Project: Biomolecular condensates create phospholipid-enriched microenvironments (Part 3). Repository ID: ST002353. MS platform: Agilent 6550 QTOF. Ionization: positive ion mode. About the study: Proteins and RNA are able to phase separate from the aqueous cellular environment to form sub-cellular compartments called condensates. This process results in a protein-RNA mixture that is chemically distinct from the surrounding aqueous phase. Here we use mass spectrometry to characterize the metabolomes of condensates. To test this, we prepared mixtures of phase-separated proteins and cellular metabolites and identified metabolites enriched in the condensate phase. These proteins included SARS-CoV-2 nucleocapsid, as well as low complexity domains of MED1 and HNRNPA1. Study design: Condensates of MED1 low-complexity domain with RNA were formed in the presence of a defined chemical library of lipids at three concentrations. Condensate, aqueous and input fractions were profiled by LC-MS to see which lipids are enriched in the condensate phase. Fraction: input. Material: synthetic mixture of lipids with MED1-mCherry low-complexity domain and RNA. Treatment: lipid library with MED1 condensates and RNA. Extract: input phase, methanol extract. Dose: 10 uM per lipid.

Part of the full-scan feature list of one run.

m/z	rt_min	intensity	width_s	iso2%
262.180	2.53	4.1e5	5	-
354.983	2.53	1.5e5	5	18
195.185	2.53	8.0e4	4	-
228.232	2.53	7.3e4	4	-
262.213	2.53	6.5e4	6	-
266.211	2.55	4.6e5	5	-
181.169	2.55	8.8e4	4	-
137.095	2.55	7.3e4	4	-
279.207	2.56	3.6e6	5	2
367.238	2.56	5.7e5	5	-
244.206	2.56	2.6e5	4	-
339.207	2.56	2.0e5	6	-
254.175	2.56	1.2e5	5	-
214.180	2.56	1.1e5	7	-
290.268	2.56	7.3e4	4	-
211.181	2.56	6.6e4	4	-
430.244	2.56	6.1e4	6	-
277.192	2.58	9.9e6	6	-
353.224	2.58	1.2e6	5	4
466.176	2.58	2.4e5	10	7
295.203	2.58	2.4e5	5	-
130.159	2.58	2.4e5	4	-
282.207	2.58	2.3e5	4	-
274.274	2.58	1.6e5	4	-
449.149	2.58	1.4e5	10	-
226.180	2.58	1.4e5	4	-
167.154	2.58	9.9e4	5	-
590.207	2.58	9.5e4	10	-
451.164	2.58	7.7e4	12	-
573.180	2.58	7.7e4	10	22
153.091	2.58	4.9e4	6	-
275.176	2.60	1.5e5	3	-
153.139	2.60	9.1e4	3	-
170.118	2.61	2.0e5	8	-
119.038	2.61	1.1e5	5	-
220.170	2.61	5.1e4	11	-
198.147	2.63	1.2e5	6	-
123.080	2.63	7.7e4	5	-
158.094	2.63	5.6e4	5	-
185.163	2.63	5.2e4	6	-
